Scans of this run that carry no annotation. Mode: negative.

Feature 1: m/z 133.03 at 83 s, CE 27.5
minor [0-15%] at m/z 85.04 87.91 89.11 112.07 113.07 115.02 116.00.
dominant [50-100%] at m/z 133.21.

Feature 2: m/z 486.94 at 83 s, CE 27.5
minor [0-15%] at m/z 200.07.
dominant [50-100%] at m/z 243.11.

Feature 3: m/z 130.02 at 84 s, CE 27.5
dominant [50-100%] at m/z 129.99.

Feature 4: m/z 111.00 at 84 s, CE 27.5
dominant [50-100%] at m/z 110.90.

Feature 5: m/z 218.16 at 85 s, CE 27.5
minor [0-15%] at m/z 145.99.
dominant [50-100%] at m/z 87.86.

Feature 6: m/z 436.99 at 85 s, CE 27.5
dominant [50-100%] at m/z 218.17.

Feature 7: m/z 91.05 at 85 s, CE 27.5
minor [0-15%] at m/z 59.01 70.97 88.94.
dominant [50-100%] at m/z 90.94.

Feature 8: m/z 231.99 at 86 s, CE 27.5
minor [0-15%] at m/z 79.97 80.87 151.22 152.98.
dominant [50-100%] at m/z 152.03.

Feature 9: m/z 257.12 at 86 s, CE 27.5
dominant [50-100%] at m/z 124.93.

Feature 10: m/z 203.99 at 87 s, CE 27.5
minor [0-15%] at m/z 161.06.
dominant [50-100%] at m/z 159.96.

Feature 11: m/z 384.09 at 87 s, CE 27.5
minor [0-15%] at m/z 128.94 134.30 136.02 249.05 255.06 283.01.
intermediate [15-50%] at m/z 175.96 188.01 254.04.
dominant [50-100%] at m/z 134.94 248.04.

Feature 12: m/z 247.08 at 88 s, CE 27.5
dominant [50-100%] at m/z 117.90 127.92.

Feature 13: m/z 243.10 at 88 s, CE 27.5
minor [0-15%] at m/z 156.11 180.09 201.11.
dominant [50-100%] at m/z 198.08.

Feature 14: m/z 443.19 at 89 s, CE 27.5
minor [0-15%] at m/z 282.19 284.07 314.25 327.17 339.22 340.18 355.15 356.16 358.18 382.24 383.19 384.18 397.21 426.09.
intermediate [15-50%] at m/z 357.22 381.19 400.31 402.25 425.05.
dominant [50-100%] at m/z 326.08 399.22 401.16.

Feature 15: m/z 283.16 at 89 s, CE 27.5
minor [0-15%] at m/z 204.14 265.07.
dominant [50-100%] at m/z 96.84 203.02.

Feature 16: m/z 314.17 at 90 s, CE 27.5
dominant [50-100%] at m/z 152.10.

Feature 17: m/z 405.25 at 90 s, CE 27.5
minor [0-15%] at m/z 165.10 220.14 222.11 226.91 242.14 251.24 253.21 274.16 275.20 277.11 282.05 284.32 333.61 342.95 346.24 358.65 369.39.
intermediate [15-50%] at m/z 154.11 173.95 183.04 185.02 217.00 228.27 292.78 306.11 311.29 332.96 334.31 342.25 360.19 361.36 374.36 387.01 388.23.
dominant [50-100%] at m/z 225.10 386.13.

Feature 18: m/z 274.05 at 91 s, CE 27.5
minor [0-15%] at m/z 96.98 171.13 174.02 177.03 192.09 195.05 211.14 256.01.
intermediate [15-50%] at m/z 194.02.
dominant [50-100%] at m/z 172.96 175.98.

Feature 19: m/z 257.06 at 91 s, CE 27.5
minor [0-15%] at m/z 152.04 168.01 209.00.
dominant [50-100%] at m/z 166.96.

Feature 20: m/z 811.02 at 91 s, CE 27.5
dominant [50-100%] at m/z 405.09.

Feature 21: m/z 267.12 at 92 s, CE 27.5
minor [0-15%] at m/z 136.02.
dominant [50-100%] at m/z 134.97.

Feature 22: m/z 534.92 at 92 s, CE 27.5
dominant [50-100%] at m/z 266.98.

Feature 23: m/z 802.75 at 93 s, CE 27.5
dominant [50-100%] at m/z 267.14 534.93.

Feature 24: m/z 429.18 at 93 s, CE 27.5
minor [0-15%] at m/z 136.01.
dominant [50-100%] at m/z 134.91.

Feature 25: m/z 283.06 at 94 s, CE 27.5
minor [0-15%] at m/z 151.97.
dominant [50-100%] at m/z 151.06.

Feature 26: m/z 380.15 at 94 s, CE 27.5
minor [0-15%] at m/z 145.98 200.14 263.01 290.16 309.07 363.26.
intermediate [15-50%] at m/z 362.09.
dominant [50-100%] at m/z 308.12.

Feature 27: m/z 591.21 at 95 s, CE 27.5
minor [0-15%] at m/z 179.06 221.35 241.17 256.22 259.20 264.03 283.08 293.30 305.16 305.92 307.05 322.26 324.16 325.24 329.96 372.19 410.10 411.37 458.21 460.12 467.37 492.32 531.35 532.05 545.93 547.21 548.34 572.26 573.97 575.05.
intermediate [15-50%] at m/z 282.14 308.03 456.05 510.95 549.19.
dominant [50-100%] at m/z 455.18.

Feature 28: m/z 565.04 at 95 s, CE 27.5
dominant [50-100%] at m/z 282.14.

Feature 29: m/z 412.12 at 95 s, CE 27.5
minor [0-15%] at m/z 128.07.
intermediate [15-50%] at m/z 135.01.
dominant [50-100%] at m/z 282.96.

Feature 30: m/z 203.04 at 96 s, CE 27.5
minor [0-15%] at m/z 96.92 120.99 124.05 160.02 173.99 185.11 202.93.
intermediate [15-50%] at m/z 122.95.
dominant [50-100%] at m/z 172.93.

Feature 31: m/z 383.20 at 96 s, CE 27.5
minor [0-15%] at m/z 222.04 302.00.
dominant [50-100%] at m/z 221.04.

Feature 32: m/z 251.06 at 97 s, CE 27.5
minor [0-15%] at m/z 121.04 136.09 161.00 233.03.
dominant [50-100%] at m/z 135.03.

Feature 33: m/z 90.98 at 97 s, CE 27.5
minor [0-15%] at m/z 58.90 70.86 88.99.
dominant [50-100%] at m/z 90.94.

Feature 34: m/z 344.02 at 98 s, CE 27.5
minor [0-15%] at m/z 233.92 285.01 302.16 326.08.
intermediate [15-50%] at m/z 190.04 282.16.
dominant [50-100%] at m/z 299.99.

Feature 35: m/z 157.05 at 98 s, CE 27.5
intermediate [15-50%] at m/z 157.14.
dominant [50-100%] at m/z 114.97.

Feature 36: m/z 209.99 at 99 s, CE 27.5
dominant [50-100%] at m/z 191.96.

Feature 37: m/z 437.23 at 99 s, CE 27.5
minor [0-15%] at m/z 128.02 240.99 257.15 275.00 290.13 309.23 363.15.
intermediate [15-50%] at m/z 308.15 362.18 420.18.
dominant [50-100%] at m/z 419.17.

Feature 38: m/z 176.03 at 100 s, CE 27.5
minor [0-15%] at m/z 116.91 132.07 147.03 147.99 149.00 157.07 159.10.
dominant [50-100%] at m/z 175.96.

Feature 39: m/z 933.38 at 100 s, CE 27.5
minor [0-15%] at m/z 743.37 744.46 761.37 897.41 898.40.
intermediate [15-50%] at m/z 916.36.
dominant [50-100%] at m/z 915.39.

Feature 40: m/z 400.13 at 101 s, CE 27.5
minor [0-15%] at m/z 195.06 357.26.
intermediate [15-50%] at m/z 238.01.
dominant [50-100%] at m/z 194.03 356.05.

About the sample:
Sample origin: Rattus norvegicus
MS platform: Thermo Q Exactive Orbitrap
Method: negative mode, reversed phase C18-PFP
Material: brain tissue
Sample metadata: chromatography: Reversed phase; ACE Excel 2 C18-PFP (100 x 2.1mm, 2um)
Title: Cocaine administration and withdrawal
Repository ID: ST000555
